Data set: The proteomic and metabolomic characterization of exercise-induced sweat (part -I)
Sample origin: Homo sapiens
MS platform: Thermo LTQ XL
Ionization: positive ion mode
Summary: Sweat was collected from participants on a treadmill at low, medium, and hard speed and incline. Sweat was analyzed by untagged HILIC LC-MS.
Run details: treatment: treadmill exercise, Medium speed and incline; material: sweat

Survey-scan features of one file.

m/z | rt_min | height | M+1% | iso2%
195.122 | 9.97 | 2.1e5 | - | -
75.100 | 9.99 | 2.1e5 | - | -
195.123 | 10.00 | 1.7e5 | - | -
74.096 | 10.00 | 3.5e6 | - | -
87.091 | 10.03 | 2.0e5 | - | -
195.122 | 10.07 | 2.2e5 | - | -
251.184 | 10.09 | 1.9e5 | - | -
87.091 | 10.09 | 1.5e5 | - | -
186.870 | 10.10 | 2.2e5 | - | -
75.100 | 10.11 | 1.9e5 | - | -
86.096 | 10.14 | 1.5e5 | - | -
251.184 | 10.14 | 1.5e5 | - | -
251.184 | 10.19 | 1.4e5 | - | -
186.864 | 10.20 | 2.1e5 | - | -
75.100 | 10.27 | 1.5e5 | - | -
195.122 | 10.28 | 2.2e5 | - | -
87.092 | 10.28 | 1.4e5 | - | -
116.070 | 10.30 | 1.5e5 | - | -
116.070 | 10.38 | 1.8e5 | - | -
186.871 | 10.40 | 2.2e5 | - | -
186.883 | 10.40 | 2.1e5 | - | -
116.071 | 10.44 | 1.5e5 | - | -
75.100 | 10.45 | 1.7e5 | - | -
195.122 | 10.45 | 2.0e5 | - | -
74.060 | 10.46 | 2.3e5 | - | -
132.102 | 10.51 | 1.1e6 | - | -
195.122 | 10.52 | 1.7e5 | - | -
90.055 | 10.52 | 6.5e5 | - | -
116.070 | 10.53 | 3.1e5 | - | -
195.122 | 10.56 | 1.6e5 | - | -
74.060 | 10.59 | 2.2e5 | - | -
86.096 | 10.59 | 1.3e5 | - | -
167.013 | 10.63 | 1.8e5 | - | -
186.877 | 10.64 | 2.2e5 | - | -
195.122 | 10.66 | 2.3e5 | - | -
87.091 | 10.68 | 1.5e5 | - | -
74.060 | 10.74 | 2.3e5 | - | -
132.102 | 10.76 | 1.1e6 | - | -
90.055 | 10.76 | 7.7e5 | - | -
76.039 | 10.76 | 2.0e5 | - | -
116.070 | 10.76 | 4.7e5 | - | -
87.092 | 10.78 | 1.4e5 | - | -
76.039 | 10.80 | 1.6e5 | - | -
255.944 | 10.83 | 2.0e5 | - | -
167.012 | 10.84 | 4.2e6 | - | -
125.986 | 10.84 | 1.6e6 | - | -
83.060 | 10.84 | 1.4e5 | - | -
86.096 | 10.86 | 1.4e5 | - | -
213.018 | 10.87 | 3.1e5 | - | -
168.016 | 10.88 | 2.5e5 | - | -
74.060 | 10.91 | 2.3e5 | - | -
115.086 | 10.91 | 4.2e5 | - | -
168.016 | 10.96 | 1.9e5 | - | -
186.869 | 10.96 | 2.3e5 | - | -
116.070 | 10.96 | 2.0e5 | - | -
168.016 | 10.98 | 1.4e5 | - | -
115.086 | 10.99 | 3.9e5 | - | -
74.060 | 11.02 | 3.3e5 | - | -
73.076 | 11.02 | 1.6e5 | - | -
86.096 | 11.05 | 1.8e5 | - | -
116.070 | 11.06 | 2.0e5 | - | -
124.100 | 11.07 | 7.6e5 | - | -
186.867 | 11.10 | 2.1e5 | - | -
86.096 | 11.10 | 1.8e5 | - | -
186.845 | 11.10 | 1.3e5 | - | -
61.039 | 11.11 | 4.3e5 | - | -
115.086 | 11.12 | 2.8e5 | - | -
186.875 | 11.12 | 2.2e5 | - | -
74.060 | 11.13 | 2.1e5 | - | -
94.062 | 11.25 | 2.2e5 | - | -
74.060 | 11.26 | 2.5e5 | - | -
73.076 | 11.30 | 1.7e5 | - | -
74.060 | 11.34 | 1.8e5 | - | -
115.086 | 11.36 | 2.7e5 | - | -
86.096 | 11.36 | 2.2e5 | - | -
186.870 | 11.37 | 2.4e5 | - | -
86.096 | 11.42 | 1.5e5 | - | -
83.060 | 11.43 | 1.9e5 | - | -
74.060 | 11.46 | 1.4e5 | - | -
83.060 | 11.47 | 1.8e5 | - | -
186.869 | 11.52 | 1.9e5 | - | -
86.096 | 11.54 | 1.9e5 | - | -
73.076 | 11.58 | 1.6e5 | - | -
74.060 | 11.58 | 1.6e5 | - | -
186.881 | 11.62 | 2.5e5 | - | -
74.060 | 11.70 | 1.8e5 | - | -
186.862 | 11.71 | 2.0e5 | - | -
90.055 | 11.74 | 3.5e6 | - | -
139.119 | 11.74 | 2.2e6 | - | -
132.102 | 11.74 | 1.7e6 | - | -
118.086 | 11.74 | 1.2e6 | - | -
124.100 | 11.74 | 1.0e6 | - | -
92.110 | 11.74 | 2.8e5 | - | -
93.065 | 11.74 | 2.2e5 | - | -
91.052 | 11.76 | 3.1e5 | - | -
74.060 | 11.78 | 2.1e5 | - | -
122.084 | 11.78 | 7.6e5 | - | -
86.096 | 11.78 | 1.9e5 | - | -
186.880 | 11.79 | 2.2e5 | - | -
83.060 | 11.79 | 1.8e5 | - | -
60.057 | 11.79 | 5.2e5 | - | -
186.871 | 11.81 | 2.6e5 | - | -
94.062 | 11.82 | 6.4e5 | - | -
86.096 | 11.82 | 2.3e5 | - | -
116.070 | 11.82 | 9.0e5 | - | -
76.039 | 11.83 | 6.9e5 | - | -
176.113 | 11.83 | 2.2e5 | - | -
195.122 | 11.85 | 2.4e5 | - | -
74.060 | 11.86 | 3.1e5 | - | -
186.883 | 11.86 | 2.2e5 | - | -
195.123 | 11.88 | 1.8e5 | - | -
115.086 | 11.89 | 2.8e5 | - | -
73.076 | 11.90 | 1.5e5 | - | -
72.081 | 11.91 | 1.3e5 | - | -
61.039 | 11.91 | 4.0e5 | - | -
86.096 | 11.93 | 2.5e5 | - | -
94.062 | 11.94 | 5.3e5 | - | -
139.119 | 11.95 | 1.2e6 | - | -
124.100 | 11.95 | 7.0e5 | - | -
176.113 | 11.96 | 1.4e5 | - | -
186.877 | 11.96 | 2.3e5 | - | -
90.055 | 11.99 | 3.0e6 | - | -
76.039 | 11.99 | 5.4e5 | - | -
72.081 | 11.99 | 1.7e5 | - | -
116.070 | 11.99 | 9.1e5 | - | -
122.084 | 11.99 | 6.6e5 | - | -
93.065 | 11.99 | 2.2e5 | - | -
176.114 | 11.99 | 1.8e5 | - | -
91.052 | 12.01 | 4.2e5 | - | -
166.086 | 12.03 | 1.9e5 | - | -
70.065 | 12.04 | 1.7e5 | - | -
93.065 | 12.06 | 1.7e5 | - | -
73.076 | 12.07 | 1.8e5 | - | -
79.989 | 12.08 | 5.8e5 | - | -
186.868 | 12.10 | 2.4e5 | - | -
70.065 | 12.10 | 1.9e5 | - | -
73.075 | 12.11 | 1.3e5 | - | -
186.873 | 12.14 | 2.3e5 | - | -
86.096 | 12.16 | 1.8e5 | - | -
87.092 | 12.17 | 1.5e5 | - | -
186.877 | 12.18 | 2.5e5 | - | -
70.065 | 12.18 | 1.7e5 | - | -
186.865 | 12.28 | 2.7e5 | - | -
186.873 | 12.30 | 2.3e5 | - | -
70.065 | 12.32 | 1.7e5 | - | -
76.039 | 12.33 | 1.7e5 | - | -
73.076 | 12.33 | 1.6e5 | - | -
87.092 | 12.35 | 1.4e5 | - | -
86.096 | 12.35 | 2.0e5 | - | -
186.884 | 12.38 | 1.8e5 | - | -
70.065 | 12.42 | 1.4e5 | - | -
195.123 | 12.45 | 1.5e5 | - | -
76.039 | 12.49 | 1.7e5 | - | -
186.874 | 12.52 | 2.2e5 | - | -
86.097 | 12.53 | 1.6e5 | - | -
139.119 | 12.56 | 1.9e5 | - | -
75.100 | 12.58 | 1.3e5 | - | -
86.096 | 12.59 | 2.1e5 | - | -
139.119 | 12.59 | 2.3e5 | - | -
75.100 | 12.64 | 2.0e5 | - | -
83.060 | 12.67 | 1.4e5 | - | -
75.099 | 12.69 | 1.9e5 | - | -
87.091 | 12.69 | 1.6e5 | - | -
70.065 | 12.69 | 1.4e5 | - | -
86.096 | 12.72 | 1.4e5 | - | -
90.092 | 12.73 | 1.4e5 | - | -
79.989 | 12.74 | 1.7e5 | - | -
139.118 | 12.74 | 1.7e5 | - | -
74.060 | 12.75 | 3.1e5 | - | -
70.065 | 12.76 | 1.7e5 | - | -
186.879 | 12.77 | 2.0e5 | - | -
195.123 | 12.79 | 1.5e5 | - | -
79.990 | 12.81 | 1.5e5 | - | -
88.075 | 12.83 | 5.7e5 | - | -
72.081 | 12.85 | 1.5e5 | - | -
186.880 | 12.86 | 2.6e5 | - | -
70.065 | 12.87 | 1.4e5 | - | -
195.122 | 12.88 | 2.0e5 | - | -
186.872 | 12.91 | 2.2e5 | - | -
75.099 | 12.91 | 2.1e5 | - | -
79.989 | 12.95 | 1.9e5 | - | -
139.119 | 12.95 | 1.7e5 | - | -
124.087 | 12.98 | 1.6e5 | - | -
75.100 | 12.98 | 1.7e5 | - | -
70.065 | 12.99 | 1.5e5 | - | -
195.123 | 12.99 | 1.9e5 | - | -
118.086 | 13.00 | 2.4e5 | - | -
186.884 | 13.00 | 1.7e5 | - | -
86.096 | 13.02 | 1.4e5 | - | -
124.086 | 13.05 | 1.4e5 | - | -
87.091 | 13.06 | 1.4e5 | - | -
195.123 | 13.07 | 1.6e5 | - | -
70.065 | 13.08 | 1.4e5 | - | -
75.100 | 13.10 | 1.6e5 | - | -
139.119 | 13.11 | 1.5e5 | - | -
195.122 | 13.13 | 2.1e5 | - | -
90.092 | 13.14 | 1.5e5 | - | -
87.091 | 13.14 | 1.5e5 | - | -
186.890 | 13.15 | 1.6e5 | - | -
79.989 | 13.17 | 1.4e5 | - | -
